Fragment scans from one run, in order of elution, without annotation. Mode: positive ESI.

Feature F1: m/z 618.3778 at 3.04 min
(88.076,1);
(88.113,32);
(119.088,1);
(337.235,5);
(338.240,3);
(340.256,2);
(435.169,1);
(531.276,7);
(601.524,2);
(618.379,100)

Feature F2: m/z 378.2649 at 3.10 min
(83.086,9);
(100.113,100);
(257.966,40);
(274.012,11);
(295.172,8);
(297.010,14);
(343.208,9);
(361.227,11);
(361.326,11);
(361.338,20)

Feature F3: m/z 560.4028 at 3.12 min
(279.228,1);
(315.283,1);
(524.373,2);
(524.442,1);
(525.399,2);
(542.448,1);
(542.475,5);
(543.455,1);
(543.468,1);
(560.406,100)

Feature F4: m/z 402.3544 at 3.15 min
(111.050,3);
(174.147,10);
(269.248,14);
(301.146,5);
(367.218,6);
(367.326,6);
(385.235,3);
(385.325,13);
(385.349,3);
(402.357,100)

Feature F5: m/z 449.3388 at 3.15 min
(59.062,30);
(104.995,5);
(315.225,5);
(367.280,74);
(389.255,12);
(389.278,4);
(403.361,2);
(449.344,100)

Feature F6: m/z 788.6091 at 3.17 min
(184.072,3);
(309.209,3);
(310.217,3);
(443.270,10);
(444.271,11);
(636.491,3);
(728.541,6);
(770.516,3);
(771.582,6);
(788.598,100)

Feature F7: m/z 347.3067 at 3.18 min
(59.064,11);
(121.103,9);
(159.120,8);
(193.126,8);
(254.261,13);
(287.167,10);
(329.140,14);
(329.195,11);
(329.294,100);
(330.007,36)

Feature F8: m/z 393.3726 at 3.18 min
(59.060,8);
(149.022,79);
(150.024,59);
(151.028,59);
(167.029,16);
(280.160,17);
(352.311,100);
(375.365,22);
(376.287,10);
(393.373,8)

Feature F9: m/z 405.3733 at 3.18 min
(59.065,6);
(127.098,8);
(322.215,5);
(323.226,88);
(327.304,6);
(345.213,26);
(363.193,8);
(364.086,8);
(387.325,10);
(405.367,100)

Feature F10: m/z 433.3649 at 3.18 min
(59.062,1);
(119.084,3);
(135.088,1);
(136.084,2);
(351.302,1);
(367.274,5);
(373.295,12);
(415.371,1);
(416.224,13);
(433.364,100)

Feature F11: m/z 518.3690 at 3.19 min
(159.063,26);
(338.201,9);
(381.301,67);
(441.318,16);
(458.239,12);
(459.221,13);
(459.255,18);
(483.348,8);
(501.413,12);
(518.375,100)

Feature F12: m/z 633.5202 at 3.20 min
(59.063,5);
(299.157,1);
(335.205,2);
(339.257,1);
(353.189,4);
(470.367,3);
(573.309,2);
(598.456,2);
(615.496,3);
(633.512,100)

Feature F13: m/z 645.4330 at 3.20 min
(301.077,3);
(301.140,100);
(367.282,14);
(585.368,4);
(585.401,5);
(585.420,3);
(645.429,32)

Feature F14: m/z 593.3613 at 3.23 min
(279.229,7);
(363.172,10);
(419.231,11);
(475.298,12);
(522.437,7);
(557.363,34);
(558.452,40);
(575.473,11);
(576.471,33);
(593.363,100)

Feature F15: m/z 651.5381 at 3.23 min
(59.062,4);
(271.020,9);
(307.250,10);
(345.211,4);
(367.277,17);
(399.300,16);
(591.435,5);
(591.513,4);
(633.549,6);
(651.543,100)

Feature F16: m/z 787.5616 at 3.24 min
(184.073,5);
(309.208,14);
(383.244,8);
(443.268,56);
(443.354,6);
(635.484,6);
(667.511,11);
(727.448,4);
(727.542,28);
(787.564,100)

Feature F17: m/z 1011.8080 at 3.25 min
(309.209,3);
(667.515,76);
(727.538,6);
(951.719,3);
(951.778,3);
(1011.809,100)

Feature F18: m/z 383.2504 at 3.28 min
(301.142,31);
(323.225,100);
(383.250,27)

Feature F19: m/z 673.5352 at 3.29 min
(329.241,100);
(367.281,14);
(382.232,6);
(400.247,6);
(548.047,10);
(613.496,8);
(613.522,11);
(615.444,10);
(637.391,6);
(638.480,6)

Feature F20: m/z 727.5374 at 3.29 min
(301.140,3);
(309.203,7);
(323.226,10);
(443.271,21);
(607.478,7);
(607.499,10);
(667.330,7);
(667.521,100);
(727.534,19)

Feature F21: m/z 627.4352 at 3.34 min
(59.063,4);
(59.070,1);
(301.139,6);
(523.200,4);
(567.390,4);
(574.462,3);
(591.365,2);
(592.474,2);
(610.488,7);
(627.437,100)

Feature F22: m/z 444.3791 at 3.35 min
(59.063,36);
(185.117,6);
(323.227,10);
(324.227,26);
(363.363,8);
(381.376,12);
(395.359,5);
(409.365,7);
(427.380,9);
(444.378,100)

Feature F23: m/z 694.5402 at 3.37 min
(416.278,4);
(579.533,100);
(694.534,32)

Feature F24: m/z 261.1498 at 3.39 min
(98.974,100);
(98.990,16);
(99.979,50);
(140.006,24);
(141.007,22);
(158.996,20);
(160.035,35);
(200.037,11);
(200.057,11);
(201.059,35)

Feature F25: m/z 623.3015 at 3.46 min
(59.063,7);
(562.984,4);
(563.210,2);
(563.305,3);
(563.396,2);
(588.514,3);
(623.302,100)

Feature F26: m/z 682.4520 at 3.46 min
(133.082,44);
(237.160,44);
(531.268,70);
(531.285,52);
(553.345,45);
(609.284,63);
(665.319,87);
(665.351,58);
(665.444,91);
(673.978,100)

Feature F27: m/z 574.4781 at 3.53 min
(149.023,40);
(205.085,31);
(277.215,16);
(279.160,91);
(279.232,12);
(521.437,5);
(539.450,11);
(556.445,5);
(557.457,63);
(574.471,100)

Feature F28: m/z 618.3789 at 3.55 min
(88.114,15);
(338.230,1);
(340.338,2);
(400.160,1);
(531.278,1);
(583.398,1);
(601.440,2);
(601.506,2);
(616.469,2);
(618.382,100)

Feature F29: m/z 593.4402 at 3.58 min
(89.059,3);
(133.085,5);
(177.110,3);
(279.235,3);
(558.454,6);
(576.350,3);
(576.474,5);
(584.926,20);
(585.431,10);
(593.441,100)

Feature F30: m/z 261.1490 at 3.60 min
(98.976,100);
(99.978,38);
(140.001,39);
(158.993,13);
(159.028,14);
(159.034,14);
(160.001,26);
(160.034,19);
(201.057,18);
(201.102,16)

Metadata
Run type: pooled QC
Method: QTOF positive mode
Project: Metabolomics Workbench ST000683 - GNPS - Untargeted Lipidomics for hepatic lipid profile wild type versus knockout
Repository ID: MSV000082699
